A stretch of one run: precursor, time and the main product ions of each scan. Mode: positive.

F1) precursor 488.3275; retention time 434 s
{"Mz": [109.1017,120.9655,145.9962,150.9052,176.9915,192.1492,192.9889,193.0801,279.1664,287.3127,291.1919,294.3156,295.1279,308.1383,315.1868,333.1966,337.1758,365.1445,366.3037,367.3174,373.2354,376.6925,394.4424,400.1392,402.1723,428.2614,428.2902,429.2679,445.2682,445.3427,446.2734,447.2832,448.2846,462.3534,479.2471,479.2546],
 "i": [8,18,22,11,46,10,11,18,10,10,10,14,10,10,8,10,11,13,13,13,9,8,9,9,10,11,9,17,100,10,22,71,34,10,9,10]}

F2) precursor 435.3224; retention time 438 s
{"Mz": [97.0411,111.1125,118.9196,123.1146,126.0335,167.1024,169.0247,179.0678,182.0724,206.0910,214.9796,215.9554,233.1435,258.1825,284.2164,291.2250,299.0895,305.2096,307.1146,312.1613,312.3055,312.8651,317.1770,334.1991,335.1912,347.3372,349.2650,351.0117,351.1236,370.8272,370.9806,378.1801,391.3206,417.2976,418.3281,433.2843],
 "i": [37,44,34,69,35,34,39,39,47,38,35,38,34,33,42,36,42,38,35,35,36,36,37,34,39,39,37,37,38,35,37,33,36,50,42,100]}

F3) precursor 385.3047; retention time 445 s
{"Mz": [125.0552,149.0909,153.0525,153.8192,163.1213,166.1244,168.8703,176.1051,181.1570,191.2072,192.8842,193.0695,194.9852,204.0883,204.9906,206.1578,211.1487,213.1287,217.2161,218.0705,219.0975,236.9069,245.0729,253.1048,255.1164,263.1646,271.0822,286.3155,287.0637,291.0397,297.1254,314.0754,333.2554,380.6866,383.2773],
 "i": [90,76,88,33,65,63,57,94,65,53,53,33,84,94,63,59,47,73,100,61,51,78,88,82,100,71,100,80,86,71,94,65,51,94,49]}

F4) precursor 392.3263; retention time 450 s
{"Mz": [95.0345,105.0733,111.0794,121.1005,136.0829,149.0228,175.1452,181.8084,183.1150,198.0066,198.9712,199.0863,208.1026,217.1601,224.8858,249.0206,250.1841,257.9085,261.1374,262.1791,276.2023,277.1876,279.1120,285.1713,289.0497,290.2013,296.1481,308.1736,308.2365,313.0353,314.9045,331.2379,331.2995,348.2554,348.2963,390.2923],
 "i": [26,33,29,28,27,49,33,34,29,30,34,26,34,28,29,32,64,31,33,100,42,29,29,34,42,29,38,29,27,35,34,34,35,29,26,42]}

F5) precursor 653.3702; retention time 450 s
{"Mz": [104.1145,108.0896,149.1355,155.1797,164.9182,165.0869,167.1057,178.9987,211.1109,259.1502,263.1127,269.1879,272.3023,280.1219,289.1309,294.2024,294.8889,298.3477,299.1940,313.2678,323.1663,330.0328,349.1711,362.1794,461.2632,483.2516,511.7856,540.2726,549.1768,551.1776,561.2680,565.1885,593.3130,611.1917,636.3540,650.4590],
 "i": [43,47,45,52,51,40,55,40,50,43,46,40,54,83,49,53,48,44,44,44,43,40,56,46,45,48,41,41,100,55,41,49,79,48,62,51]}

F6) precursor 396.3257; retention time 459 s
{"Mz": [106.0489,109.0985,111.0426,112.9837,125.0565,135.1145,136.0828,137.0607,137.1286,150.9981,153.0990,162.0829,163.1096,164.1241,179.1457,180.1561,181.1151,183.1067,195.1016,197.0190,223.0923,254.1408,258.2856,263.1953,263.2222,267.1733,276.1981,281.2121,285.1038,299.1386,303.1833,361.2062,363.2859,381.2180,387.6766,394.1776],
 "i": [52,57,98,48,49,49,57,47,46,52,55,42,53,45,100,43,51,55,42,58,51,53,55,52,45,42,49,47,53,57,45,53,63,63,63,46]}

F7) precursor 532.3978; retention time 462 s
{"Mz": [104.1082,124.0707,140.9974,147.1198,148.0507,153.0520,194.1212,208.1711,222.1477,223.0861,223.9431,229.0984,247.1548,251.1654,252.3194,277.1909,279.1196,293.0933,301.1935,304.1436,305.1407,308.1520,321.1151,329.0168,347.2303,362.2733,415.1284,429.2686,443.3325,460.4120,473.3101,474.2948,489.2854,529.3471,530.2699,530.3428],
 "i": [49,33,40,36,33,37,35,34,36,56,36,38,38,39,43,36,39,35,39,46,46,37,46,32,42,42,35,36,33,49,52,32,32,100,36,37]}

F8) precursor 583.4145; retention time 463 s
{"Mz": [74.0102,118.0491,174.1088,175.1231,185.1296,186.1275,210.1373,215.1234,223.1221,227.1507,279.2264,281.1654,302.2065,303.2041,304.2169,323.2018,326.2073,334.3190,340.1390,341.1713,347.6649,375.3148,391.2668,436.0878,445.2279,445.8259,455.2341,457.3343,462.3022,484.2143,520.4805,527.8260,534.9789,580.3941,581.3517,581.4194],
 "i": [40,34,37,39,35,32,27,31,29,29,29,28,100,34,34,40,34,34,28,50,36,31,31,31,28,39,28,32,37,40,33,29,37,90,59,50]}

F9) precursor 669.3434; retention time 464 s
{"Mz": [125.9714,165.0868,192.1410,194.0882,194.1132,218.0819,221.1080,221.1792,290.1706,305.1550,307.1819,320.2245,325.2024,331.1797,341.1785,341.2227,343.0746,361.2819,363.2565,367.1696,374.1358,386.2633,388.2422,388.2855,388.3314,389.2382,390.8772,392.3161,393.2299,397.1668,427.6912,471.2464,504.3113,547.3178,652.3075,656.2939],
 "i": [24,22,25,21,26,28,22,22,21,21,19,20,21,20,50,22,21,25,21,21,26,22,100,24,30,43,21,52,21,19,20,22,19,22,22,24]}

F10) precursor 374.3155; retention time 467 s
{"Mz": [93.0695,98.1071,109.1018,123.0753,126.0653,133.1019,135.1187,149.1355,159.1119,165.0256,165.1458,169.0513,171.1149,172.1109,172.9815,176.0710,177.1241,179.0414,179.1423,179.1665,183.0692,193.0582,197.7938,206.1662,227.0670,250.1243,251.0033,252.9178,262.1805,287.1646,295.0838,315.1342,317.2045,320.6915,335.1800,355.1270],
 "i": [17,37,19,19,27,24,22,26,19,16,22,21,19,17,21,20,21,25,100,16,19,19,17,16,17,20,25,21,19,22,16,21,18,28,17,22]}

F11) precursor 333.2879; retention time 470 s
{"Mz": [57.9763,95.0848,105.0677,114.9385,118.9221,119.0850,119.1067,121.0675,128.8899,136.1153,137.0947,152.1033,156.0859,173.0494,176.9964,177.0732,189.0498,193.0802,194.0799,195.0867,198.1212,209.1085,213.0208,216.9078,224.1271,225.1274,234.1452,248.9450,256.2553,266.0716,269.1974,274.1181,288.2041,297.1488,317.1794,324.0862],
 "i": [6,9,10,6,8,8,7,10,9,8,7,13,6,7,8,6,6,9,6,6,7,11,6,7,100,6,8,7,6,9,6,6,8,7,6,6]}

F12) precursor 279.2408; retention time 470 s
{"Mz": [102.0472,105.0670,107.0850,115.0559,117.0691,120.0927,122.0396,124.8903,128.0585,131.0870,133.0977,135.0793,135.1216,141.0753,142.0760,143.0809,144.0628,145.0934,147.0741,147.1127,149.1305,155.0874,156.0897,159.1207,165.0719,167.0856,173.0834,181.1004,184.1316,188.1505,194.1008,196.1260,198.9626,201.0625,219.1177,220.1235],
 "i": [35,56,32,45,35,36,34,33,34,35,61,34,37,34,72,100,31,31,32,64,31,48,31,32,38,53,32,53,36,34,31,33,35,31,40,31]}

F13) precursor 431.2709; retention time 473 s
{"Mz": [113.0469,113.0659,121.0825,130.0717,152.0757,173.1327,174.1345,175.9832,189.0629,191.0009,191.1017,196.9485,203.1812,209.1108,232.1053,240.1025,244.0964,249.1013,262.1473,275.1991,282.1867,283.1102,287.1432,297.1582,301.0962,321.1288,331.2222,339.2789,358.2079,365.2336,367.1972,373.2343,375.2677,385.2574,429.2637,431.2762],
 "i": [64,51,59,59,57,59,71,63,66,56,54,61,74,57,53,57,57,81,60,54,56,61,57,53,56,86,64,64,54,64,56,64,57,64,56,100]}

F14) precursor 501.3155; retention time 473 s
{"Mz": [44.9813,112.9991,117.0237,135.1158,145.0986,148.1231,158.9631,161.1376,169.0246,171.1115,175.1050,187.0358,193.1432,207.1038,216.1808,232.2115,236.1191,239.0889,278.1390,279.2222,287.1364,298.2690,306.1736,315.2743,331.2584,333.2720,355.4295,356.8832,368.2065,382.2552,389.4724,405.7114,433.1708,435.1767,486.3920,499.4160],
 "i": [46,100,38,36,34,35,34,35,60,37,33,43,36,34,34,36,36,41,34,39,36,51,38,50,54,37,46,37,47,40,39,35,37,41,34,39]}

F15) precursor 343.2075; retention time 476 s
{"Mz": [107.0883,110.9745,113.0578,119.0198,119.0893,131.0836,132.9962,133.1753,137.0947,139.0076,143.0683,151.0065,154.0683,161.9917,171.0860,175.0792,178.0890,193.0467,193.1189,199.0440,202.0882,203.0542,211.0674,213.1246,219.0558,223.0180,239.0927,240.0323,240.2266,253.1012,261.1243,263.1028,269.1713,273.1633,304.3176,315.1656],
 "i": [75,88,69,55,70,100,58,68,55,53,58,60,60,57,57,58,77,53,57,56,55,58,53,62,55,55,53,60,56,56,71,53,60,57,60,61]}

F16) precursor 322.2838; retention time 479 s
{"Mz": [104.9976,105.0693,107.0864,110.9749,119.0830,123.1107,132.9895,133.0285,135.1185,137.0576,137.1298,139.0054,143.0876,146.1200,160.9298,165.0225,165.0461,168.9996,176.1556,179.0681,184.0374,185.0540,193.1524,201.1248,209.0714,211.0706,229.1352,232.0397,245.0229,258.1485,259.1953,261.1022,264.0985,277.0758,281.2025,311.1930],
 "i": [49,61,61,100,51,55,54,51,49,63,58,55,70,59,53,63,53,62,61,64,54,55,63,54,51,58,51,55,51,51,64,58,57,76,50,53]}

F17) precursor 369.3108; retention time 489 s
{"Mz": [103.0410,123.0842,123.1107,128.9783,133.0217,134.9384,139.1181,144.0941,147.1178,149.1502,169.0177,193.0500,195.0685,207.0131,217.0224,224.0271,230.0732,233.0861,234.0450,235.0631,252.2632,257.1773,258.2701,276.0794,280.1955,286.0124,297.1733,303.2080,308.1948,324.2086,324.3412,327.2151,333.1645,341.2416,346.2306,367.2731],
 "i": [66,80,77,53,100,55,80,61,92,86,59,48,59,63,56,59,55,69,44,50,61,59,81,44,45,52,67,61,97,67,84,64,50,59,52,47]}

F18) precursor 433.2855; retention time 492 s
{"Mz": [134.9819,147.0354,164.9333,167.0772,179.0971,191.0005,206.1345,209.0193,239.1542,241.1374,249.1366,251.0219,255.1254,269.1223,278.1730,279.1565,282.1340,288.6874,288.7144,299.1765,306.2232,331.1724,336.2189,339.2877,339.3282,346.3078,353.2201,373.0086,373.2277,385.2819,398.0041,415.2898,415.3668,431.2600,431.2990,431.3321],
 "i": [36,33,35,30,29,33,29,29,35,31,30,33,33,31,30,30,35,36,30,30,37,33,34,100,31,30,33,35,34,29,35,32,33,59,48,35]}

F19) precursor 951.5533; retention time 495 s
{"Mz": [135.0052,191.1765,211.1453,254.7440,421.2565,421.3388,423.2612,439.0144,477.3101,487.1880,504.3289,513.3215,550.1662,553.2573,554.2548,555.2722,557.4449,569.2297,570.2214,570.2563,571.2226,573.8753,580.7858,595.4056,599.0877,601.3161,602.8203,604.5270,605.0605,614.2405,693.4141,735.4262,818.6805,825.1398,892.0558,947.6790],
 "i": [31,30,27,26,46,30,27,33,32,23,23,24,26,100,76,30,29,27,27,27,24,34,27,33,30,30,25,39,27,25,33,28,30,30,25,30]}

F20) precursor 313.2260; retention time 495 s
{"Mz": [99.0424,100.0466,109.1025,110.1333,127.0392,128.0441,136.0528,139.1087,149.0675,149.1161,158.9237,161.1368,163.0551,181.0792,182.1038,184.1157,187.0276,203.1027,205.0304,211.0243,212.8875,212.9310,214.1846,214.7530,215.1441,216.9139,221.1083,237.0967,242.0841,244.1575,293.1792],
 "i": [100,35,31,37,57,30,41,37,27,10,28,16,27,25,37,36,29,36,26,24,17,31,21,13,29,17,36,29,39,31,46]}

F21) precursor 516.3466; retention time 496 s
{"Mz": [121.0633,160.9297,165.0880,167.0671,181.0551,181.1274,193.0943,202.1225,207.0703,209.0780,230.1119,248.1249,248.1368,248.1703,266.1362,267.1476,285.1815,291.2671,318.2128,331.2200,333.2781,340.9659,344.1841,346.9160,358.1982,384.2284,397.3300,404.2006,431.3600,453.2197,457.3279,458.7960,471.2124,499.3628,513.3946,514.3737],
 "i": [39,43,42,40,46,44,36,50,100,43,73,37,41,46,65,89,36,39,46,47,38,37,53,43,39,37,36,39,42,37,45,45,61,46,38,37]}

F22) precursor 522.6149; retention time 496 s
{"Mz": [95.0539,125.0974,133.1020,134.9846,143.0685,150.9421,167.0671,176.9940,178.1318,183.0693,206.0891,207.1161,211.0966,220.1031,223.0956,239.1207,244.1855,246.1458,256.2683,265.1280,269.0378,270.3092,275.0815,277.1585,316.1775,368.0569,387.1953,394.2217,420.3596,455.2771,461.2891,465.2518,478.0766,505.0721,519.3229,520.2418],
 "i": [48,57,59,53,59,48,47,54,52,48,47,65,47,48,52,51,54,46,57,51,49,100,56,48,53,67,48,51,56,62,52,62,71,61,89,54]}

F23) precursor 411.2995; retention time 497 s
{"Mz": [105.0714,107.0865,109.0993,111.1153,113.0003,119.0940,123.0424,163.1443,164.1041,165.0897,169.0313,170.0234,174.1013,175.1481,176.1083,182.0906,203.0462,210.1090,212.1682,260.9674,261.1797,277.1854,278.2070,281.1527,324.1910,325.1880,326.2225,331.3001,337.2462,348.2375,349.2963,351.2972,354.1494,359.2428,401.0327,409.2392],
 "i": [10,13,15,13,100,12,10,12,11,12,25,11,17,15,13,14,10,11,11,11,11,15,18,15,13,12,12,13,11,10,14,10,12,10,14,12]}

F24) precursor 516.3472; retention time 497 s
{"Mz": [120.0625,125.9717,153.0501,161.1320,163.0757,164.0761,165.0540,181.0493,202.1194,205.0962,207.1437,248.1267,248.1737,250.7263,266.1313,279.0176,285.2021,333.2956,344.1841,345.2124,349.1741,355.2627,366.3319,372.2604,385.1854,400.2532,405.2047,415.2747,427.3466,429.3831,455.3924,456.3053,457.3346,460.2667,483.3268,508.7159],
 "i": [29,29,32,30,57,30,32,30,34,41,30,100,32,35,43,34,29,32,40,30,31,31,30,31,31,61,29,29,38,30,30,88,30,29,30,30]}

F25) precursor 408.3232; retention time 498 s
{"Mz": [76.0133,109.0988,112.9994,121.1026,122.0617,125.0951,129.0776,131.0821,133.0974,136.0713,139.1039,141.0662,148.1111,150.9861,165.0895,167.1031,169.0278,169.0978,170.0335,176.1040,177.0892,178.1248,191.1080,193.1578,194.1168,206.1502,207.0731,207.1017,219.1150,220.1621,223.1134,241.0357,253.1584,352.3718,361.2557,377.2107],
 "i": [11,15,100,11,15,11,12,13,11,12,13,14,21,13,15,11,11,15,11,14,11,14,11,12,22,11,15,13,18,11,11,11,12,14,13,12]}

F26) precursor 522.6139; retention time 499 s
{"Mz": [123.0797,153.0548,164.0732,168.1003,195.1045,207.9246,209.1174,213.1721,238.1183,261.1020,263.9463,280.9721,286.8510,300.8937,313.1797,325.1982,335.2189,350.1635,355.1570,356.8094,362.1680,363.0435,363.3090,369.2896,375.2071,380.1543,407.2274,413.1837,413.2687,453.2378,455.2472,463.2917,493.2745,506.5445,519.2895,520.2721],
 "i": [62,40,59,45,52,69,41,52,41,47,40,42,46,55,42,49,48,41,51,53,46,42,41,66,64,53,45,48,44,46,100,62,44,41,45,87]}

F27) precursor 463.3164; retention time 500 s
{"Mz": [141.0022,162.1031,164.0729,188.0602,197.0216,221.0397,249.1898,255.0267,265.1371,277.2242,279.1928,307.1851,309.2151,335.1465,340.2231,343.2106,351.2251,360.2344,364.2916,373.4582,376.3099,382.3221,403.1985,403.3144,404.2462,405.1912,415.3746,419.2477,431.3068,432.3464,435.2565,443.1735,443.9322,460.3097,461.2787,461.3336],
 "i": [57,53,48,64,56,80,68,53,59,63,49,48,84,56,48,57,60,61,55,48,51,59,48,81,67,60,56,49,100,59,52,60,52,68,53,83]}

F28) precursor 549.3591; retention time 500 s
{"Mz": [119.0827,139.0192,161.0607,163.1513,167.1851,175.1449,180.0358,181.0788,190.1184,193.0883,221.0782,221.1551,225.0771,234.0414,248.1258,257.1288,262.1510,276.1537,279.1263,304.1229,310.3467,311.1396,324.9680,345.2121,377.1919,378.2144,381.3187,415.3503,439.2603,456.2279,461.3992,479.2425,487.2493,487.3680,505.2767,529.4005],
 "i": [40,48,45,46,42,59,45,44,46,100,49,49,63,43,56,40,39,55,46,48,44,39,52,43,94,46,40,41,40,41,43,42,48,45,53,41]}

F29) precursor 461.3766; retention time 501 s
{"Mz": [111.0077,123.1057,152.9901,153.0541,157.0092,165.0888,168.8643,169.0402,173.1300,174.0950,178.1256,184.1175,189.1230,217.2090,247.1261,264.1748,276.8856,278.1422,281.2291,282.1531,299.2237,351.1738,351.2105,355.6808,363.2240,373.3357,399.3421,415.3452,419.3055,443.2687,443.3461,444.3379,446.3078,458.3335,459.2577,459.3463],
 "i": [100,41,44,48,49,52,53,38,40,85,42,52,39,37,35,37,38,35,55,36,35,64,52,44,41,41,36,42,44,35,91,44,47,44,46,40]}

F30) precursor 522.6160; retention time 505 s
{"Mz": [123.0915,123.1103,125.0947,126.0940,135.0004,138.0843,151.1055,168.0817,186.9617,187.1713,189.7890,209.0247,211.0913,213.1192,226.1106,247.1202,251.0877,261.1559,267.1207,279.2158,282.0298,286.1528,310.1430,323.6808,331.9982,358.8867,361.2519,380.2386,381.2523,429.3672,446.5019,455.2500,506.5610,519.4039,520.2922,520.4077],
 "i": [100,75,62,66,70,75,75,78,61,62,66,75,69,67,64,61,69,75,77,61,61,61,80,83,78,64,72,84,64,66,69,72,87,64,62,69]}

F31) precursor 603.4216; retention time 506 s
{"Mz": [119.9094,129.0705,138.0960,157.1242,188.1447,213.1610,224.1277,237.1143,239.0891,243.1222,247.1296,273.7190,275.9197,279.1127,292.1546,294.8984,314.1377,345.2709,359.1771,381.3183,387.1392,403.2021,435.2187,488.4049,491.2594,500.1442,511.3701,521.3921,544.3622,544.4103,545.4371,561.0118,561.3654,582.3496,587.3362,599.9055],
 "i": [50,49,39,44,39,41,42,44,39,51,69,40,40,41,63,39,42,53,40,53,45,44,48,52,60,39,46,100,59,41,42,50,39,47,41,53]}

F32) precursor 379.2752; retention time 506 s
{"Mz": [93.0731,123.0816,123.1125,131.0817,137.0921,158.1563,193.0411,193.0770,207.1470,211.1479,225.1359,231.1272,235.1264,239.0891,249.1204,253.1450,263.1346,263.1604,280.2178,284.1664,293.1987,295.1953,296.1971,306.2471,313.2018,313.2422,316.2755,317.2036,331.2174,336.0504,336.1782,359.2638,363.2625,376.2246,377.2213,377.2586],
 "i": [31,32,34,38,32,43,40,34,30,33,51,33,28,33,35,39,36,39,36,29,31,100,38,39,62,38,36,38,34,33,32,68,37,37,90,38]}

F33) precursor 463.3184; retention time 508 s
{"Mz": [51.0708,110.9994,121.1045,122.0658,123.0772,123.9820,136.1127,161.0580,163.1156,165.0890,169.9811,181.0438,222.8631,239.1199,246.0139,249.0827,250.1419,251.1256,255.1504,304.1331,320.2332,326.3505,333.1306,333.1597,334.2723,347.1114,401.3099,404.1658,408.3862,431.2960,432.1639,443.1730,443.3465,445.3335,461.3211,461.3540],
 "i": [42,41,47,39,69,40,44,48,50,44,40,42,43,44,43,49,42,41,42,54,48,42,42,46,40,55,50,43,48,100,50,55,59,42,44,49]}

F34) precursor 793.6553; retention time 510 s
{"Mz": [100.9363,107.0861,124.0353,136.0734,164.1058,166.0688,175.1291,184.0710,185.0590,191.1159,193.1464,206.1087,206.1498,220.1630,221.1733,222.1749,226.9466,236.1622,248.1643,249.1694,250.1772,251.1807,266.1685,362.3029,363.3113,377.2436,405.2557,406.2893,407.2875,408.3123,409.1996,417.2591,421.3142,448.3506,452.2236,461.3737],
 "i": [7,7,9,11,8,7,11,29,8,6,8,7,7,17,100,20,7,31,8,7,71,11,39,23,7,9,7,15,9,22,7,7,7,9,7,7]}

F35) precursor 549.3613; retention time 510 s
{"Mz": [152.1571,168.0432,179.0650,185.1159,225.0761,235.1311,265.0670,267.1093,267.1471,270.2694,276.1570,278.1729,280.2981,303.1276,305.1513,313.2052,322.1504,335.2086,338.2546,363.2819,377.1900,389.3083,420.2853,434.2398,435.2956,437.2157,477.2641,489.3149,490.3196,492.5490,493.2251,505.2558,520.1442,546.3730,546.4347,547.3519],
 "i": [21,24,20,20,47,26,19,19,23,19,28,19,21,19,22,23,25,31,27,19,65,20,22,33,20,32,59,100,30,20,19,22,21,37,30,41]}

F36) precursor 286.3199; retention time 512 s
{"Mz": [63.0821,95.0868,98.0676,100.0206,100.0754,101.0584,102.0915,109.0996,116.1037,119.0828,119.8943,121.1014,130.1163,135.1186,136.0990,141.0496,149.1086,149.1329,152.0517,158.1566,160.1201,167.0361,170.0956,173.0049,186.1903,201.1980,202.1137,205.0815,214.2397,224.1460,224.9901,253.1139,260.0993,264.1013,274.1412,284.2950],
 "i": [35,26,48,31,32,25,29,65,29,27,30,35,24,34,32,49,35,35,27,30,30,30,27,23,35,28,43,31,30,27,22,22,28,26,33,100]}

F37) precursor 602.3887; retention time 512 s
{"Mz": [151.0740,179.0640,180.1027,185.1323,207.1044,223.1429,251.0914,263.1190,270.2776,274.1404,275.1769,284.3113,292.1558,303.2180,325.2123,331.2522,339.2109,348.2202,348.8386,349.2280,366.2275,370.1872,387.2171,387.2614,409.2804,430.2123,438.7895,462.4391,471.3976,521.3964,542.3421,543.3583,543.4481,544.3801,599.5002,600.5358],
 "i": [16,17,16,19,23,15,15,17,45,29,17,16,100,19,24,16,15,18,18,27,23,16,16,23,17,34,16,17,18,19,43,31,31,16,17,18]}

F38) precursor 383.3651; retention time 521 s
{"Mz": [90.9069,99.0559,107.0855,109.1013,110.1147,111.0818,112.0846,119.0875,123.1195,125.0241,135.1140,136.1203,151.1209,161.0866,173.0604,175.0113,177.1055,181.1572,187.0442,195.0410,211.1085,225.0922,247.1590,267.1090,269.1068,269.1394,270.8892,282.3054,288.2049,294.2405,295.1391,295.1904,298.2692,325.1666,327.1292,365.2471],
 "i": [26,20,31,100,24,30,31,26,34,41,28,22,32,30,37,28,20,24,31,30,22,30,31,23,30,29,28,23,29,22,35,30,23,22,29,24]}

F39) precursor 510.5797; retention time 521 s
{"Mz": [137.0997,151.1111,153.0551,163.0681,179.0737,179.1802,184.0727,185.1328,197.1537,207.1165,221.9381,227.0824,238.9088,254.2781,275.1249,277.2054,279.1407,281.0761,282.1884,282.3145,283.3229,286.3172,309.2024,357.9803,363.1770,389.2312,391.8784,393.2429,417.8666,423.0128,465.2224,492.5431,493.5408,495.9890,507.4419,508.5374],
 "i": [40,43,40,37,42,47,49,48,42,53,45,44,43,42,37,38,48,51,59,49,43,100,40,58,38,44,40,43,40,58,55,78,46,40,42,92]}

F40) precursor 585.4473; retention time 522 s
{"Mz": [105.0674,120.0931,132.0938,133.0976,139.0643,143.8268,148.1191,181.1143,183.1181,195.1161,197.1425,198.1393,231.1132,235.1245,241.1536,247.1433,250.1751,264.1830,268.1705,277.1745,293.1320,293.9026,305.0620,305.1454,307.1409,315.2132,323.1455,329.2383,403.2560,487.3083,507.0967,527.2094,543.2201,583.4252,583.8760,585.4416],
 "i": [90,65,54,98,56,52,51,60,53,56,60,63,54,57,52,57,54,67,52,53,52,59,53,52,60,60,53,63,72,52,77,53,64,96,52,100]}

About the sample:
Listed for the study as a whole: Acropora, Porites
MS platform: maXis
Preparation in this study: Tissue discs extracted in 70% methanol/30% water; Bruker maXis qTOF, water-acetonitrile gradient with 0.1% formic acid, 0.5 ml/min, positive mode data-dependent MS/MS.
Material: coral or algae tissue disc
Setting: Vostok island
Extract: 70% methanol
Transect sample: E
Method: maXis qTOF positive mode
Project: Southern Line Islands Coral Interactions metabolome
